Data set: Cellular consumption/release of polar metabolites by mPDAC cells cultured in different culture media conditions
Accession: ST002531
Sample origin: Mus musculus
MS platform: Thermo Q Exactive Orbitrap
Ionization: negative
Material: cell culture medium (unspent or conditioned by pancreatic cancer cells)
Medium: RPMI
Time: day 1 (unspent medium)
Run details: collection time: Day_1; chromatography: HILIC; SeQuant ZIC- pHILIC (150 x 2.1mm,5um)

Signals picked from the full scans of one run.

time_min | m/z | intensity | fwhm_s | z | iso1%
9.30 | 96.970 | 6.5e7 | 7 | - | -
9.30 | 101.025 | 1.3e6 | 6 | - | -
9.30 | 71.014 | 6.3e5 | 5 | - | -
9.32 | 395.099 | 2.9e5 | 22 | 1 | 19
9.34 | 89.025 | 3.0e6 | 8 | - | -
9.36 | 118.052 | 5.2e6 | 13 | 1 | 3
9.36 | 89.025 | 3.8e6 | 6 | - | -
9.36 | 122.065 | 4.5e5 | 13 | - | -
9.38 | 71.014 | 1.1e6 | 5 | - | -
9.42 | 154.063 | 4.3e6 | 14 | 1 | 6
9.42 | 298.117 | 4.3e5 | 11 | - | -
9.44 | 71.014 | 1.5e6 | 4 | - | -
9.44 | 160.084 | 1.0e6 | 14 | - | -
9.46 | 76.971 | 3.8e5 | 14 | - | -
9.48 | 334.128 | 5.1e5 | 12 | 1 | 14
9.48 | 156.079 | 5.0e5 | 45 | - | -
9.50 | 84.010 | 3.0e6 | 29 | - | -
9.50 | 104.000 | 1.1e6 | 26 | - | -
9.50 | 299.159 | 3.4e5 | 13 | - | -
9.52 | 94.981 | 1.6e7 | 9 | - | -
9.52 | 71.014 | 1.9e6 | 9 | - | -
9.52 | 131.036 | 8.4e5 | 14 | - | -
9.55 | 130.052 | 4.3e6 | 9 | 1 | 5
9.55 | 307.117 | 4.2e5 | 13 | - | -
9.57 | 91.051 | 7.4e5 | 12 | - | -
9.61 | 310.117 | 9.4e5 | 12 | 1 | 13
9.61 | 170.059 | 2.4e5 | 9 | - | -
9.63 | 89.025 | 8.8e6 | 12 | 1 | 3
9.65 | 143.036 | 2.7e6 | 25 | - | -
9.65 | 131.036 | 1.3e6 | 11 | - | -
9.65 | 215.030 | 8.3e5 | 8 | - | -
9.65 | 85.030 | 5.1e5 | 19 | - | -
9.65 | 92.035 | 4.3e5 | 34 | - | -
9.65 | 141.018 | 3.1e5 | 24 | - | -
9.65 | 463.097 | 2.7e5 | 20 | 1 | 22
9.65 | 365.142 | 2.5e5 | 15 | - | -
9.65 | 381.104 | 2.4e5 | 15 | - | -
9.67 | 179.057 | 1.8e7 | 27 | 1 | 6
9.67 | 113.025 | 6.2e6 | 26 | - | -
9.67 | 161.047 | 5.3e6 | 27 | 1 | 6
9.67 | 101.025 | 5.1e6 | 25 | 1 | 4
9.67 | 119.036 | 4.8e6 | 27 | 1 | 4
9.67 | 71.014 | 2.9e6 | 11 | 1 | 3
9.67 | 359.122 | 2.9e6 | 15 | 1 | 15
9.67 | 145.063 | 2.0e6 | 4 | - | -
9.67 | 149.047 | 1.0e6 | 26 | 1 | 6
9.67 | 185.078 | 8.0e5 | 25 | - | -
9.67 | 205.054 | 5.0e5 | 38 | - | -
9.67 | 95.014 | 3.5e5 | 26 | 1 | 7
9.69 | 547.172 | 9.5e5 | 19 | 1 | 23
9.69 | 87.009 | 3.9e5 | 26 | - | -
9.69 | 118.042 | 2.4e5 | 31 | - | -
9.71 | 546.176 | 2.5e5 | 15 | - | -
9.71 | 361.010 | 2.4e5 | 29 | 1 | 19
9.73 | 181.062 | 2.4e5 | 25 | - | -
9.75 | 114.029 | 2.8e5 | 26 | 1 | 14
9.77 | 367.108 | 6.0e6 | 20 | 1 | 13
9.77 | 84.010 | 2.7e6 | 18 | - | -
9.77 | 366.112 | 1.4e6 | 23 | - | -
9.77 | 242.054 | 7.0e5 | 27 | 1 | 7
9.77 | 373.128 | 4.8e5 | 18 | - | -
9.77 | 222.064 | 2.9e5 | 26 | - | -
9.79 | 71.014 | 2.4e6 | 8 | - | -
9.79 | 330.145 | 8.1e5 | 12 | - | -
9.79 | 313.115 | 6.8e5 | 9 | 1 | 8
9.79 | 331.148 | 4.0e5 | 11 | - | -
9.81 | 325.128 | 7.9e6 | 12 | 1 | 11
9.81 | 89.025 | 7.2e6 | 7 | - | -
9.81 | 145.057 | 3.8e5 | 7 | - | -
9.83 | 167.045 | 2.6e5 | 18 | - | -
9.85 | 145.063 | 5.8e7 | 13 | 1 | 5
9.85 | 150.080 | 6.8e6 | 13 | - | -
9.85 | 127.052 | 1.2e6 | 13 | 1 | 7
9.85 | 291.133 | 4.7e5 | 11 | 1 | 13
9.85 | 165.021 | 3.7e5 | 14 | 1 | 8
9.85 | 146.060 | 3.6e5 | 13 | - | -
9.87 | 129.008 | 1.0e6 | 6 | - | -
9.87 | 295.064 | 3.9e5 | 13 | - | -
9.89 | 145.068 | 2.6e5 | 12 | - | -
9.91 | 94.981 | 1.6e7 | 25 | - | -
9.91 | 128.036 | 1.3e6 | 19 | - | -
9.91 | 145.061 | 1.1e6 | 11 | - | -
9.91 | 273.082 | 5.7e5 | 11 | 1 | 8
9.93 | 145.070 | 2.5e5 | 9 | - | -
9.95 | 95.981 | 6.7e5 | 54 | - | -
9.97 | 127.012 | 2.9e7 | 17 | 1 | 0
9.97 | 307.077 | 1.7e6 | 21 | 1 | 7
9.97 | 255.031 | 6.2e5 | 12 | - | -
9.97 | 277.013 | 5.1e5 | 14 | - | -
9.97 | 266.090 | 4.0e5 | 15 | 1 | 16
9.97 | 128.011 | 2.5e5 | 13 | - | -
10.00 | 98.968 | 1.1e6 | 23 | - | -
10.00 | 113.036 | 5.4e5 | 13 | 1 | 5
10.02 | 131.047 | 1.2e7 | 14 | 1 | 4
10.02 | 135.061 | 6.3e5 | 14 | - | -
10.04 | 94.981 | 1.6e7 | 11 | - | -
10.04 | 311.112 | 1.0e6 | 15 | 1 | 11
10.06 | 84.010 | 3.2e6 | 11 | - | -
10.06 | 104.000 | 1.4e6 | 7 | - | -
10.06 | 245.090 | 2.3e5 | 13 | - | -
10.08 | 195.081 | 6.7e6 | 12 | - | -
10.08 | 167.067 | 1.2e6 | 11 | - | -
10.08 | 100.041 | 2.6e5 | 50 | - | -
10.10 | 300.979 | 1.3e6 | 14 | - | -
10.10 | 76.971 | 4.0e5 | 38 | - | -
10.10 | 194.078 | 2.9e5 | 10 | - | -
10.12 | 305.014 | 4.1e5 | 13 | - | -
10.14 | 319.030 | 3.1e5 | 19 | 1 | 14
10.16 | 210.933 | 3.9e5 | 15 | - | -
10.18 | 100.986 | 4.1e5 | 64 | - | -
10.20 | 172.959 | 3.6e6 | 14 | - | -
10.20 | 84.010 | 3.0e6 | 17 | - | -
10.20 | 107.046 | 2.6e6 | 4 | - | -
10.20 | 208.936 | 1.0e6 | 15 | - | -
10.20 | 232.926 | 4.1e5 | 13 | - | -
10.20 | 235.955 | 3.9e5 | 21 | - | -
10.20 | 174.956 | 2.3e5 | 14 | - | -
10.22 | 104.036 | 3.9e6 | 5 | - | -
10.22 | 173.959 | 3.5e5 | 14 | - | -
10.22 | 154.949 | 2.7e5 | 13 | - | -
10.24 | 76.032 | 3.0e6 | 5 | - | -
10.26 | 281.013 | 1.8e6 | 8 | - | -
10.26 | 278.003 | 1.7e6 | 10 | - | -
10.26 | 287.111 | 1.3e6 | 8 | 1 | 7
10.26 | 284.101 | 1.2e6 | 8 | 1 | 10
10.26 | 146.047 | 1.1e6 | 4 | - | -
10.28 | 107.046 | 7.6e6 | 9 | - | -
10.28 | 104.036 | 7.4e6 | 9 | 1 | 3
10.30 | 76.971 | 4.1e5 | 10 | - | -
10.32 | 74.025 | 5.1e5 | 11 | 1 | 10
10.34 | 146.047 | 1.6e7 | 5 | - | -
10.34 | 76.032 | 8.0e6 | 11 | - | -
10.34 | 318.107 | 5.9e5 | 13 | - | -
10.36 | 331.129 | 4.7e5 | 11 | 1 | 10
10.36 | 320.013 | 3.9e5 | 14 | - | -
10.36 | 110.986 | 3.6e5 | 11 | - | -
10.38 | 325.030 | 1.7e6 | 13 | - | -
10.38 | 128.036 | 1.3e6 | 24 | - | -
10.38 | 170.998 | 2.3e5 | 69 | - | -
10.38 | 403.008 | 2.3e5 | 14 | 1 | 14
10.40 | 151.064 | 7.4e7 | 13 | 1 | 0
10.40 | 146.047 | 1.8e7 | 5 | 1 | 5
10.40 | 150.060 | 2.3e6 | 13 | - | -
10.40 | 303.135 | 3.4e5 | 9 | - | -
10.42 | 133.053 | 2.1e6 | 13 | - | -
10.44 | 136.044 | 2.1e6 | 6 | - | -
10.44 | 325.117 | 3.8e5 | 9 | - | -
10.44 | 173.046 | 3.6e5 | 13 | - | -
10.46 | 194.050 | 3.0e6 | 12 | - | -
10.46 | 76.971 | 4.0e5 | 12 | - | -
10.48 | 84.010 | 3.2e6 | 6 | - | -
10.48 | 180.110 | 5.2e5 | 12 | - | -
10.50 | 152.048 | 7.1e6 | 12 | - | -
10.50 | 167.067 | 2.9e5 | 13 | - | -
10.52 | 94.981 | 1.6e7 | 5 | 1 | 0
10.52 | 151.045 | 2.3e5 | 12 | - | -
10.54 | 147.031 | 3.5e5 | 44 | - | -
10.56 | 84.010 | 3.1e6 | 6 | - | -
10.56 | 104.000 | 1.3e6 | 8 | - | -
10.58 | 76.040 | 4.3e5 | 5 | - | -
10.58 | 136.039 | 3.9e5 | 8 | - | -
10.60 | 132.031 | 1.9e7 | 17 | - | -
10.60 | 136.040 | 4.6e5 | 13 | - | -
10.62 | 295.079 | 4.4e5 | 12 | - | -
10.62 | 136.050 | 3.9e5 | 15 | 1 | 12
10.64 | 84.010 | 2.4e6 | 8 | - | -
10.66 | 136.045 | 6.0e7 | 14 | 1 | 0
10.66 | 135.041 | 1.5e6 | 15 | - | -
10.66 | 133.035 | 6.7e5 | 15 | 1 | 17
10.66 | 119.018 | 3.6e5 | 15 | - | -
10.66 | 291.065 | 2.6e5 | 12 | - | -
10.68 | 121.034 | 9.7e6 | 11 | - | -
10.68 | 104.000 | 1.3e6 | 31 | - | -
10.68 | 76.040 | 1.2e6 | 7 | - | -
10.68 | 120.030 | 3.7e5 | 11 | - | -
10.68 | 158.027 | 2.6e5 | 14 | - | -
10.68 | 91.051 | 2.6e5 | 15 | - | -
10.70 | 94.981 | 1.6e7 | 10 | - | -
10.70 | 310.011 | 1.5e6 | 20 | - | -
10.72 | 305.998 | 4.7e5 | 19 | - | -
10.72 | 90.019 | 3.8e5 | 5 | - | -
10.74 | 173.039 | 3.4e5 | 11 | 1 | 15
10.74 | 387.989 | 3.2e5 | 19 | 1 | 15
10.76 | 211.076 | 2.7e5 | 11 | - | -
10.78 | 76.971 | 4.4e5 | 17 | - | -
10.78 | 163.036 | 2.9e5 | 13 | - | -
10.80 | 94.981 | 1.7e7 | 12 | 1 | 0
10.82 | 181.046 | 1.1e7 | 11 | 1 | 0
10.82 | 90.019 | 8.6e5 | 6 | - | -
10.82 | 95.981 | 7.5e5 | 64 | - | -
10.82 | 101.025 | 5.3e5 | 11 | - | -
10.82 | 180.043 | 3.9e5 | 11 | - | -
10.82 | 355.013 | 2.4e5 | 12 | 1 | 10
10.84 | 84.010 | 2.9e6 | 5 | - | -
10.86 | 172.959 | 6.4e6 | 7 | - | -
10.86 | 152.048 | 2.2e6 | 13 | - | -
10.86 | 76.971 | 4.4e5 | 17 | - | -
10.88 | 96.978 | 4.6e5 | 98 | - | -
10.94 | 173.959 | 6.9e5 | 19 | 1 | 16
10.94 | 100.986 | 4.6e5 | 45 | - | -
10.94 | 310.904 | 3.4e5 | 18 | - | -
10.96 | 172.959 | 7.6e6 | 10 | - | -
10.96 | 208.936 | 1.1e6 | 18 | - | -
10.96 | 232.926 | 1.1e6 | 17 | - | -
10.96 | 128.036 | 7.1e5 | 10 | - | -
10.96 | 154.949 | 5.6e5 | 18 | - | -
10.96 | 174.956 | 4.7e5 | 18 | - | -
10.96 | 210.933 | 4.2e5 | 19 | - | -
10.98 | 84.010 | 3.0e6 | 18 | - | -
10.98 | 235.955 | 5.8e5 | 20 | - | -
11.06 | 239.018 | 3.0e6 | 12 | 1 | 6
11.06 | 98.968 | 5.1e5 | 15 | - | -
11.08 | 100.986 | 4.3e5 | 50 | - | -
11.10 | 150.032 | 8.0e6 | 8 | - | -
11.10 | 96.970 | 2.4e6 | 22 | - | -
11.10 | 105.039 | 4.6e5 | 8 | - | -
11.10 | 194.907 | 4.0e5 | 44 | - | -
11.10 | 323.999 | 3.4e5 | 7 | - | -
11.10 | 164.040 | 2.5e5 | 10 | 1 | 18
11.10 | 149.029 | 2.4e5 | 8 | - | -
11.12 | 294.085 | 5.3e5 | 6 | 1 | 10
11.12 | 254.062 | 3.7e5 | 12 | - | -
11.14 | 252.926 | 2.0e6 | 5 | - | -
11.14 | 330.904 | 9.5e5 | 5 | - | -
11.14 | 348.915 | 8.3e5 | 5 | - | -
11.14 | 234.915 | 4.5e5 | 5 | - | -
11.14 | 312.893 | 4.1e5 | 4 | - | -
11.14 | 270.937 | 3.3e5 | 5 | - | -
11.16 | 314.883 | 8.7e5 | 4 | - | -
11.16 | 332.893 | 3.3e5 | 4 | - | -
11.16 | 272.926 | 3.1e5 | 5 | - | -
11.16 | 350.904 | 2.4e5 | 4 | - | -
11.18 | 84.010 | 2.8e6 | 7 | - | -
11.18 | 254.915 | 2.2e6 | 5 | - | -
11.18 | 352.893 | 4.9e5 | 6 | - | -
11.18 | 394.849 | 3.1e5 | 5 | - | -
11.20 | 334.882 | 7.8e5 | 27 | 1 | 6
11.20 | 432.860 | 2.5e5 | 22 | - | -
11.26 | 96.970 | 2.7e7 | 5 | - | -
11.26 | 196.896 | 4.3e5 | 23 | - | -
11.28 | 194.948 | 1.4e7 | 12 | 1 | 0
11.28 | 78.960 | 1.6e6 | 12 | - | -
11.28 | 610.806 | 4.1e5 | 12 | 1 | 6
11.28 | 412.885 | 2.8e5 | 22 | - | -
11.30 | 96.970 | 2.9e7 | 9 | - | -
11.30 | 292.926 | 7.9e6 | 13 | 1 | 1
11.30 | 137.029 | 3.3e6 | 4 | - | -
11.30 | 176.937 | 2.9e6 | 12 | - | -
11.30 | 390.903 | 1.6e6 | 12 | - | -
11.30 | 488.881 | 3.9e5 | 11 | - | -
11.32 | 512.826 | 5.2e5 | 13 | 1 | 6
11.34 | 228.085 | 2.7e5 | 12 | - | -
11.38 | 84.010 | 2.7e6 | 18 | - | -
11.42 | 235.006 | 1.0e6 | 12 | - | -
11.44 | 137.029 | 3.1e7 | 12 | 1 | 0
11.44 | 128.036 | 2.0e6 | 15 | 1 | 5
11.44 | 119.018 | 1.0e6 | 12 | - | -
11.44 | 136.025 | 7.7e5 | 12 | - | -
11.50 | 200.988 | 4.1e5 | 15 | 1 | 10
11.52 | 94.981 | 4.5e6 | 12 | - | -
11.52 | 394.849 | 2.4e5 | 15 | 1 | 12
11.56 | 179.058 | 2.1e6 | 16 | 1 | 6
11.58 | 94.981 | 5.3e6 | 4 | - | -
11.58 | 254.915 | 2.3e6 | 17 | - | -
11.58 | 128.036 | 2.0e6 | 20 | - | -
11.58 | 314.882 | 8.1e5 | 17 | - | -
11.58 | 277.035 | 3.4e5 | 12 | - | -
11.58 | 332.893 | 3.1e5 | 14 | 1 | 12
11.58 | 350.904 | 2.4e5 | 17 | 1 | 13
11.60 | 272.926 | 3.5e5 | 17 | - | -
11.68 | 335.160 | 1.0e6 | 16 | 1 | 12
11.70 | 104.000 | 9.2e5 | 12 | - | -
11.74 | 84.010 | 2.4e6 | 16 | - | -
11.78 | 426.893 | 5.7e5 | 30 | 1 | 19
11.78 | 253.926 | 2.6e5 | 36 | - | -
11.80 | 408.882 | 3.0e5 | 30 | 1 | 23
11.82 | 234.915 | 6.5e5 | 36 | - | -
11.86 | 174.948 | 2.4e6 | 34 | - | -
11.86 | 137.029 | 2.0e6 | 12 | - | -
11.88 | 94.981 | 6.4e6 | 10 | - | -
11.88 | 330.904 | 1.2e6 | 31 | - | -
11.88 | 348.915 | 1.2e6 | 31 | - | -
11.88 | 312.893 | 5.6e5 | 31 | - | -
11.88 | 270.937 | 5.3e5 | 33 | - | -
11.88 | 133.015 | 4.4e5 | 69 | - | -
11.90 | 252.926 | 2.8e6 | 33 | - | -
11.90 | 128.036 | 1.4e6 | 41 | - | -
11.90 | 187.997 | 4.7e5 | 18 | - | -
11.90 | 136.045 | 3.6e5 | 60 | - | -
11.92 | 178.052 | 2.5e5 | 16 | - | -
11.94 | 96.970 | 2.8e6 | 33 | - | -
12.04 | 104.000 | 8.3e5 | 24 | - | -
12.10 | 440.136 | 1.6e6 | 15 | - | -
12.12 | 94.981 | 7.1e6 | 16 | - | -
12.16 | 441.139 | 3.3e5 | 15 | 1 | 18
12.18 | 84.010 | 2.2e6 | 23 | - | -
12.18 | 98.968 | 3.2e5 | 28 | - | -
12.18 | 133.053 | 2.6e5 | 53 | - | -
12.35 | 94.981 | 7.8e6 | 19 | - | -
12.37 | 95.981 | 3.3e5 | 16 | - | -
12.39 | 199.971 | 5.3e5 | 13 | 1 | 4
12.45 | 154.949 | 2.8e5 | 41 | - | -
12.49 | 104.000 | 6.9e5 | 22 | - | -
12.49 | 310.904 | 3.6e5 | 30 | - | -
12.49 | 174.956 | 2.6e5 | 36 | - | -
12.51 | 96.970 | 1.6e6 | 18 | - | -
12.51 | 208.936 | 4.5e5 | 33 | - | -
12.53 | 173.959 | 3.7e5 | 39 | 1 | 15
12.53 | 96.978 | 2.4e5 | 68 | - | -
12.55 | 172.959 | 4.2e6 | 39 | - | -
12.55 | 232.926 | 6.1e5 | 35 | - | -
12.55 | 88.989 | 3.5e5 | 29 | - | -
12.61 | 96.961 | 1.3e6 | 4 | - | -
12.61 | 352.112 | 2.3e5 | 15 | - | -
12.61 | 262.955 | 2.3e5 | 17 | - | -
12.63 | 98.968 | 2.9e5 | 25 | - | -
12.65 | 96.961 | 7.1e6 | 4 | - | -
12.69 | 348.905 | 1.3e6 | 12 | 1 | 14
12.69 | 271.927 | 6.0e5 | 12 | 1 | 17
12.69 | 272.924 | 5.7e5 | 12 | - | -
12.69 | 98.957 | 3.3e5 | 6 | - | -
12.71 | 270.927 | 5.8e6 | 12 | - | -
12.73 | 96.961 | 9.3e6 | 9 | - | -
12.73 | 174.939 | 2.2e6 | 10 | - | -
12.73 | 252.917 | 1.4e6 | 10 | - | -
12.73 | 216.911 | 2.7e5 | 10 | - | -
12.73 | 330.895 | 2.5e5 | 11 | 1 | 15
12.75 | 194.929 | 5.1e6 | 6 | - | -
12.75 | 196.925 | 3.7e5 | 6 | - | -
12.79 | 301.016 | 1.0e6 | 10 | - | -
12.79 | 378.994 | 9.2e5 | 8 | 1 | 12
12.79 | 179.031 | 5.9e5 | 13 | - | -
12.79 | 116.026 | 5.5e5 | 7 | - | -
12.79 | 300.020 | 2.7e5 | 11 | - | -
12.81 | 94.981 | 8.9e6 | 6 | - | -
12.83 | 197.041 | 3.1e7 | 11 | 1 | 0
12.83 | 191.021 | 1.3e6 | 13 | 1 | 8
12.83 | 196.038 | 1.3e6 | 11 | - | -
12.83 | 104.000 | 6.4e5 | 7 | 1 | 3
12.85 | 100.986 | 4.1e5 | 8 | - | -
12.89 | 212.061 | 4.3e6 | 11 | - | -
12.91 | 104.000 | 6.1e5 | 6 | - | -
12.93 | 95.981 | 4.0e5 | 29 | - | -
12.95 | 76.971 | 2.5e5 | 6 | - | -
13.01 | 136.100 | 4.3e5 | 16 | - | -
13.03 | 131.083 | 5.7e5 | 17 | 1 | 6
13.03 | 95.981 | 4.3e5 | 8 | - | -
13.03 | 96.978 | 2.8e5 | 22 | - | -
13.05 | 104.000 | 6.0e5 | 27 | - | -
13.05 | 98.968 | 2.9e5 | 13 | - | -
13.07 | 94.981 | 1.1e7 | 19 | - | -
13.07 | 172.959 | 8.0e6 | 29 | - | -
13.07 | 76.971 | 2.9e5 | 6 | - | -
13.09 | 100.986 | 4.4e5 | 5 | - | -
13.17 | 76.971 | 2.7e5 | 5 | - | -
13.27 | 95.981 | 4.3e5 | 7 | - | -
13.27 | 98.968 | 2.7e5 | 39 | - | -
13.40 | 172.959 | 6.3e6 | 7 | - | -
13.40 | 208.936 | 7.1e5 | 64 | - | -
13.40 | 76.971 | 2.9e5 | 18 | - | -
13.40 | 210.933 | 2.8e5 | 65 | - | -
13.42 | 94.981 | 1.1e7 | 21 | - | -
13.42 | 84.010 | 1.9e6 | 17 | - | -
13.50 | 100.986 | 4.7e5 | 9 | - | -
13.56 | 76.971 | 2.6e5 | 5 | - | -
13.58 | 104.000 | 5.4e5 | 17 | - | -
13.58 | 134.037 | 3.9e5 | 12 | - | -
13.58 | 179.031 | 3.6e5 | 12 | - | -
13.64 | 76.971 | 2.7e5 | 6 | - | -
13.70 | 94.981 | 1.1e7 | 18 | 1 | 0
13.70 | 172.959 | 6.6e6 | 10 | - | -
13.70 | 84.010 | 1.7e6 | 16 | - | -
13.74 | 104.000 | 4.8e5 | 7 | - | -
13.74 | 76.971 | 3.2e5 | 12 | - | -
13.86 | 94.981 | 1.1e7 | 11 | - | -
13.90 | 84.010 | 1.8e6 | 5 | - | -
13.90 | 100.986 | 4.8e5 | 7 | - | -
13.96 | 235.955 | 5.5e5 | 95 | - | -
13.96 | 76.971 | 3.1e5 | 8 | - | -
13.98 | 95.981 | 5.0e5 | 25 | - | -
14.02 | 84.010 | 1.8e6 | 11 | - | -
14.06 | 94.981 | 1.1e7 | 14 | - | -
14.06 | 145.099 | 1.9e6 | 10 | - | -
14.06 | 95.981 | 5.0e5 | 7 | - | -
14.08 | 172.959 | 9.2e6 | 31 | - | -
14.08 | 104.000 | 4.9e5 | 19 | - | -
14.08 | 319.066 | 3.9e5 | 22 | 1 | 14
14.16 | 94.981 | 1.1e7 | 8 | 1 | 0
14.18 | 95.981 | 4.6e5 | 5 | - | -
14.20 | 98.968 | 2.7e5 | 97 | - | -
14.22 | 310.904 | 4.3e5 | 93 | - | -
14.22 | 76.971 | 3.0e5 | 13 | - | -
14.24 | 100.986 | 4.7e5 | 5 | - | -
14.32 | 84.010 | 1.6e6 | 18 | - | -
14.32 | 272.885 | 2.7e5 | 24 | - | -
14.34 | 95.981 | 5.0e5 | 13 | - | -
14.34 | 104.000 | 4.7e5 | 13 | - | -
14.40 | 232.926 | 1.4e6 | 98 | - | -
14.42 | 172.959 | 9.6e6 | 8 | - | -
14.42 | 100.986 | 4.5e5 | 30 | - | -
